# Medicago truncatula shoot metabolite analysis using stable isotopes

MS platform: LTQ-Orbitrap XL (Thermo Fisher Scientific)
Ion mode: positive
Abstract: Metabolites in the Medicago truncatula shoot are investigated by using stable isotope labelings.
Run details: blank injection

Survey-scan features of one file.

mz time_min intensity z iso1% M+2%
113.964 5.09 3.5e4 - - -
199.976 5.09 1.7e4 - - -
325.292 5.09 1.2e4 - - -
303.884 5.13 3.0e4 - - -
184.986 5.13 2.8e4 - - -
259.050 5.13 2.5e4 - - -
758.571 5.13 2.4e4 1 49 -
199.030 5.13 2.4e4 - - -
111.020 5.13 2.1e4 - - -
267.268 5.13 1.6e4 - - -
102.536 5.13 1.4e4 - - -
111.039 5.13 1.3e4 - - -
195.994 5.13 1.2e4 - - -
279.232 5.13 1.2e4 - - -
257.968 5.13 1.1e4 - - -
282.279 5.13 1.0e4 - - -
186.981 5.13 1.0e4 - - -
209.981 5.13 1.0e4 - - -
118.069 5.17 2.9e4 - - -
181.986 5.17 2.9e4 - - -
281.248 5.17 2.3e4 - - -
120.057 5.17 2.1e4 - - -
199.169 5.17 2.0e4 - - -
172.097 5.17 1.9e4 - - -
111.081 5.17 1.8e4 - - -
112.029 5.17 1.6e4 - - -
187.096 5.17 1.4e4 - - -
133.122 5.17 1.2e4 - - -
113.096 5.17 1.2e4 - - -
218.024 5.17 1.2e4 - - -
235.076 5.17 1.1e4 - - -
195.138 5.17 1.1e4 - - -
285.279 5.17 1.0e4 - - -
397.191 5.17 9.9e3 - - -
265.253 5.17 9.3e3 - - -
127.112 5.21 3.4e4 - - -
115.112 5.21 2.1e4 - - -
203.059 5.21 2.0e4 - - -
143.070 5.21 1.2e4 - - -
108.081 5.21 1.1e4 - - -
229.143 5.21 1.0e4 - - -
127.065 5.21 1.0e4 - - -
125.096 5.25 2.4e4 - - -
100.521 5.25 2.1e4 - - -
137.096 5.25 1.4e4 - - -
200.996 5.25 1.3e4 - - -
109.065 5.25 1.1e4 - - -
125.060 5.25 9.5e3 - - -
145.122 5.29 2.6e4 - - -
181.122 5.29 2.0e4 - - -
141.127 5.29 1.4e4 - - -
317.284 5.29 1.3e4 - - -
200.293 5.29 1.2e4 - - -
157.084 5.33 3.9e4 - - -
101.096 5.33 2.8e4 - - -
175.954 5.33 2.7e4 - - -
129.052 5.33 2.5e4 - - -
237.925 5.33 2.2e4 - - -
131.070 5.33 2.2e4 - - -
136.022 5.33 1.6e4 - - -
301.141 5.33 1.5e4 - - -
350.893 5.33 1.4e4 - - -
237.110 5.33 1.3e4 - - -
449.360 5.33 1.3e4 - - -
369.280 5.33 1.3e4 - - -
200.294 5.33 1.3e4 - - -
209.078 5.33 1.3e4 - - -
271.188 5.33 1.3e4 - - -
305.245 5.33 1.2e4 - - -
141.089 5.33 1.0e4 - - -
192.944 5.33 1.0e4 - - -
124.087 5.33 9.5e3 - - -
124.037 5.37 2.9e4 - - -
215.126 5.37 2.4e4 - - -
305.912 5.37 2.3e4 - - -
195.099 5.37 1.9e4 - - -
197.154 5.37 1.1e4 - - -
193.084 5.37 1.1e4 - - -
273.167 5.40 1.9e4 - - -
115.075 5.40 1.9e4 - - -
151.075 5.40 1.3e4 - - -
163.130 5.40 1.3e4 - - -
123.117 5.40 1.1e4 - - -
125.032 5.40 1.0e4 - - -
123.081 5.44 3.3e4 - - -
139.075 5.44 1.9e4 - - -
129.091 5.44 1.5e4 - - -
148.097 5.44 1.4e4 - - -
109.101 5.48 2.6e4 - - -
151.112 5.48 1.9e4 - - -
227.128 5.48 1.4e4 - - -
158.154 5.48 1.3e4 - - -
255.159 5.48 1.3e4 - - -
179.107 5.48 1.0e4 - - -
199.997 5.52 2.9e4 - - -
197.117 5.52 1.8e4 - - -
172.019 5.52 1.5e4 - - -
201.112 5.52 1.2e4 - - -
207.124 5.52 1.0e4 - - -
197.081 5.56 3.6e4 - - -
207.985 5.56 3.6e4 - - -
157.122 5.56 2.6e4 - - -
101.071 5.56 1.3e4 - - -
187.003 5.60 2.5e4 - - -
176.014 5.60 2.1e4 - - -
163.136 5.60 1.0e4 - - -
102.055 5.64 1.7e4 - - -
175.097 5.64 1.0e4 - - -
157.086 5.68 2.7e4 - - -
227.201 5.68 1.7e4 - - -
201.112 5.68 1.2e4 - - -
185.023 5.72 3.9e4 - - -
117.091 5.72 2.0e4 - - -
169.122 5.72 1.9e4 - - -
269.211 5.72 1.4e4 - - -
139.112 5.76 3.7e4 - - -
269.248 5.76 1.4e4 - - -
253.216 5.76 1.2e4 - - -
241.180 5.76 1.0e4 - - -
130.521 5.79 1.9e4 - - -
193.086 5.79 1.6e4 - - -
211.133 5.79 1.5e4 - - -
225.996 5.79 1.2e4 - - -
195.084 5.79 1.0e4 - - -
170.552 5.83 9.7e3 - - -
171.138 5.87 3.5e4 - - -
166.098 5.87 1.3e4 - - -
135.117 5.87 1.1e4 - - -
255.232 5.91 3.5e4 - - -
171.102 5.91 3.2e4 - - -
210.128 5.91 1.9e4 - - -
145.134 5.91 1.2e4 - - -
185.154 5.95 2.2e4 - - -
215.127 5.95 1.6e4 - - -
176.981 5.99 1.7e4 - - -
239.164 5.99 1.0e4 - - -
223.064 6.03 2.0e4 - - -
183.138 6.03 1.3e4 - - -
126.998 6.06 2.7e4 - - -
171.152 6.06 1.0e4 - - -
143.070 6.10 1.2e4 - - -
154.967 6.10 1.1e4 - - -
135.102 6.14 3.6e4 - - -
193.086 6.14 1.6e4 - - -
195.092 6.18 1.4e4 - - -
195.083 6.18 1.4e4 - - -
119.082 6.18 1.2e4 - - -
108.988 6.22 1.4e4 - - -
213.185 6.30 1.4e4 - - -
260.186 6.30 1.2e4 - - -
159.102 6.34 2.5e4 - - -
167.107 6.34 1.7e4 - - -
213.149 6.34 1.6e4 - - -
134.987 6.42 3.7e4 - - -
159.113 6.42 1.6e4 - - -
211.169 6.42 1.5e4 - - -
184.969 6.42 1.3e4 - - -
262.165 6.42 1.2e4 - - -
195.084 6.42 9.7e3 - - -
116.107 6.42 9.5e3 - - -
239.164 6.42 9.4e3 - - -
160.987 6.46 1.8e4 - - -
128.019 6.46 1.3e4 - - -
119.961 6.46 1.1e4 - - -
166.107 6.46 1.0e4 - - -
100.076 6.46 9.3e3 - - -
229.143 6.50 1.2e4 - - -
144.992 6.54 1.1e4 - - -
360.150 6.54 1.1e4 - - -
112.029 6.54 9.7e3 - - -
125.082 6.58 1.7e4 - - -
106.992 6.58 1.3e4 - - -
120.981 6.62 2.5e4 - - -
124.039 6.62 2.0e4 - - -
179.064 6.66 2.3e4 - - -
188.128 6.70 2.0e4 - - -
215.128 6.70 1.2e4 - - -
173.117 6.74 2.2e4 - - -
218.139 6.74 1.5e4 - - -
223.154 6.74 9.3e3 - - -
153.091 6.78 2.3e4 - - -
227.164 6.78 9.9e3 - - -
255.944 6.82 3.8e4 - - -
183.102 6.82 2.7e4 - - -
178.028 6.82 2.3e4 - - -
116.071 6.82 1.1e4 - - -
204.123 6.90 3.2e4 - - -
233.175 6.90 1.4e4 - - -
238.201 6.90 1.1e4 - - -
282.022 6.94 1.2e4 - - -
138.066 6.94 1.1e4 - - -
274.201 6.98 9.7e3 - - -
237.149 6.98 9.6e3 - - -
175.090 7.02 2.0e4 - - -
195.083 7.06 1.2e4 - - -
314.269 7.06 9.7e3 - - -
239.164 7.14 1.0e4 - - -
517.350 7.18 2.7e4 - - -
168.920 7.18 1.1e4 - - -
213.923 7.22 3.2e4 - - -
260.975 7.26 3.7e4 - - -
259.941 7.26 3.6e4 - - -
142.967 7.26 3.3e4 - - -
146.938 7.26 3.2e4 - - -
397.191 7.26 3.0e4 - - -
187.957 7.26 2.9e4 - - -
230.985 7.26 2.8e4 - - -
159.969 7.26 2.5e4 - - -
250.991 7.26 2.4e4 - - -
263.900 7.26 1.8e4 - - -
254.949 7.26 1.6e4 - - -
139.963 7.26 1.6e4 - - -
321.912 7.26 1.5e4 - - -
200.288 7.26 1.3e4 - - -
155.070 7.26 9.6e3 - - -
364.325 7.30 2.4e4 - - -
213.018 7.30 2.3e4 - - -
190.002 7.30 2.1e4 - - -
297.243 7.30 2.1e4 - - -
284.267 7.30 1.8e4 - - -
213.160 7.30 1.7e4 - - -
143.070 7.30 1.5e4 - - -
299.258 7.30 1.4e4 - - -
214.108 7.30 1.3e4 - - -
209.982 7.30 1.3e4 - - -
156.014 7.30 1.2e4 - - -
121.101 7.30 1.1e4 - - -
202.144 7.30 1.1e4 - - -
151.035 7.34 3.5e4 - - -
113.060 7.34 2.0e4 - - -
246.170 7.34 1.8e4 - - -
199.133 7.34 1.5e4 - - -
232.170 7.34 1.2e4 - - -
449.360 7.34 1.1e4 - - -
174.113 7.34 9.9e3 - - -
190.029 7.38 3.1e4 - - -
217.162 7.38 2.2e4 - - -
419.316 7.38 2.1e4 1 34 -
124.039 7.38 1.9e4 - - -
127.075 7.38 1.5e4 - - -
284.295 7.38 1.4e4 - - -
129.979 7.38 1.4e4 - - -
129.030 7.38 1.1e4 - - -
215.158 7.38 9.9e3 - - -
427.378 7.42 3.4e4 - - -
205.012 7.42 3.1e4 - - -
157.084 7.42 3.0e4 - - -
110.009 7.42 2.6e4 - - -
235.169 7.42 2.2e4 - - -
198.985 7.42 2.1e4 - - -
181.029 7.42 1.7e4 - - -
118.086 7.42 1.4e4 - - -
187.133 7.42 1.2e4 - - -
201.112 7.42 1.2e4 - - -
138.031 7.42 1.1e4 - - -
256.264 7.42 1.1e4 - - -
158.013 7.46 3.9e4 - - -
132.958 7.46 3.7e4 - - -
271.227 7.46 2.0e4 - - -
417.377 7.46 1.5e4 - - -
214.012 7.46 1.4e4 - - -
173.985 7.46 1.3e4 - - -
149.012 7.46 1.3e4 - - -
255.159 7.46 1.2e4 - - -
219.063 7.46 1.1e4 - - -
216.160 7.46 1.1e4 - - -
237.170 7.46 1.1e4 - - -
195.027 7.50 2.3e4 - - -
175.003 7.50 2.0e4 - - -
266.233 7.50 1.5e4 - - -
324.217 7.50 1.3e4 - - -
142.035 7.50 1.3e4 - - -
472.436 7.50 1.0e4 - - -
237.925 7.54 2.4e4 - - -
133.976 7.54 1.9e4 - - -
272.934 7.54 1.4e4 - - -
271.917 7.54 1.3e4 - - -
241.050 7.54 1.1e4 - - -
392.356 7.54 1.1e4 - - -
227.954 7.54 9.9e3 - - -
210.964 7.58 2.6e4 - - -
232.154 7.58 2.4e4 - - -
169.937 7.58 2.2e4 - - -
187.003 7.58 2.2e4 - - -
444.405 7.58 1.8e4 - - -
284.019 7.58 1.5e4 - - -
245.009 7.58 1.2e4 - - -
141.114 7.58 1.1e4 - - -
190.144 7.58 1.1e4 - - -
244.154 7.58 1.1e4 - - -
121.008 7.58 9.5e3 - - -
214.918 7.62 3.1e4 - - -
282.905 7.62 2.3e4 - - -
134.997 7.62 2.0e4 - - -
187.097 7.62 2.0e4 - - -
216.207 7.62 1.6e4 - - -
160.987 7.62 1.5e4 - - -
210.054 7.62 1.4e4 - - -
299.895 7.62 1.2e4 - - -
478.353 7.62 9.9e3 - - -
183.043 7.62 9.5e3 - - -
193.974 7.66 3.6e4 - - -
192.043 7.66 1.7e4 - - -
142.123 7.66 1.7e4 - - -
169.027 7.66 1.0e4 - - -
328.321 7.74 1.8e4 - - -
141.014 7.74 1.6e4 - - -
288.922 7.74 1.4e4 - - -
252.217 7.74 1.2e4 - - -
123.003 7.78 3.8e4 - - -
141.091 7.78 3.4e4 - - -
193.086 7.78 2.1e4 - - -
343.339 7.82 2.9e4 1 20 -
128.107 7.82 2.6e4 - - -
310.016 7.82 1.0e4 - - -
195.084 7.86 9.9e3 - - -
177.956 7.95 2.7e4 - - -
152.128 7.95 1.8e4 - - -
227.938 7.95 1.2e4 - - -
300.290 7.99 2.2e4 - - -
149.961 7.99 1.8e4 - - -
228.123 7.99 1.8e4 - - -
272.259 7.99 1.1e4 - - -
131.950 7.99 9.9e3 - - -
124.039 8.15 1.7e4 - - -
130.086 8.15 1.2e4 - - -
200.280 8.27 1.2e4 - - -
124.039 8.39 1.9e4 - - -
179.128 8.47 9.7e3 - - -
200.277 8.52 1.0e4 - - -
141.091 8.60 3.3e4 - - -
195.091 8.60 1.6e4 - - -
125.985 8.60 1.2e4 - - -
239.128 8.60 9.9e3 - - -
124.097 8.68 1.7e4 - - -
200.271 8.68 1.1e4 - - -
215.128 8.68 9.8e3 - - -
464.374 8.72 1.9e4 - - -
263.900 8.72 9.5e3 - - -
196.097 8.76 2.4e4 - - -
124.039 8.76 1.7e4 - - -
231.159 8.76 9.8e3 - - -
200.268 8.80 1.1e4 - - -
201.112 8.80 1.1e4 - - -
214.090 8.80 9.4e3 - - -
126.998 8.84 3.2e4 - - -
143.143 8.84 2.9e4 - - -
165.055 8.84 1.6e4 - - -
184.969 8.88 1.6e4 - - -
241.216 8.88 1.4e4 - - -
111.117 8.92 3.3e4 - - -
106.992 8.92 1.5e4 - - -
152.998 8.92 1.4e4 - - -
232.928 8.92 9.7e3 - - -
108.988 8.96 1.7e4 - - -
137.971 8.96 1.2e4 - - -
143.070 8.96 1.1e4 - - -
1022.004 8.96 1.0e4 - - -
141.091 9.00 3.2e4 - - -
145.086 9.00 1.1e4 - - -
187.097 9.04 1.9e4 - - -
294.207 9.28 1.1e4 - - -
196.973 9.28 1.0e4 - - -
184.003 9.32 2.4e4 - - -
110.009 9.37 2.7e4 - - -
280.163 9.37 1.3e4 - - -
128.019 9.37 1.2e4 - - -
135.003 9.41 1.3e4 - - -
200.273 9.45 1.0e4 - - -
202.180 9.53 3.7e4 - - -
124.087 9.53 9.6e3 - - -
393.292 9.57 2.3e4 - - -
156.138 9.57 1.1e4 - - -
195.083 9.69 9.4e3 - - -
141.091 9.81 2.8e4 - - -
201.112 9.85 9.4e3 - - -
200.271 9.90 1.1e4 - - -
154.131 9.94 1.8e4 - - -
119.961 9.98 1.4e4 - - -
371.371 10.02 1.8e4 - - -
141.091 10.06 3.0e4 - - -
175.036 10.06 2.2e4 - - -
146.938 10.06 2.0e4 - - -
181.011 10.06 1.7e4 - - -
230.993 10.10 1.2e4 - - -
143.070 10.10 1.1e4 - - -
173.154 10.10 9.6e3 - - -
182.962 10.10 9.3e3 - - -
176.971 10.14 3.0e4 - - -
223.064 10.14 2.7e4 - - -
176.981 10.14 2.0e4 - - -
155.012 10.14 1.4e4 - - -
136.953 10.14 1.3e4 - - -
211.144 10.14 1.3e4 - - -
133.122 10.14 9.3e3 - - -
311.313 10.18 1.5e4 - - -
195.091 10.18 1.4e4 - - -
137.107 10.18 1.2e4 - - -
230.983 10.22 3.2e4 - - -
153.015 10.22 1.1e4 - - -
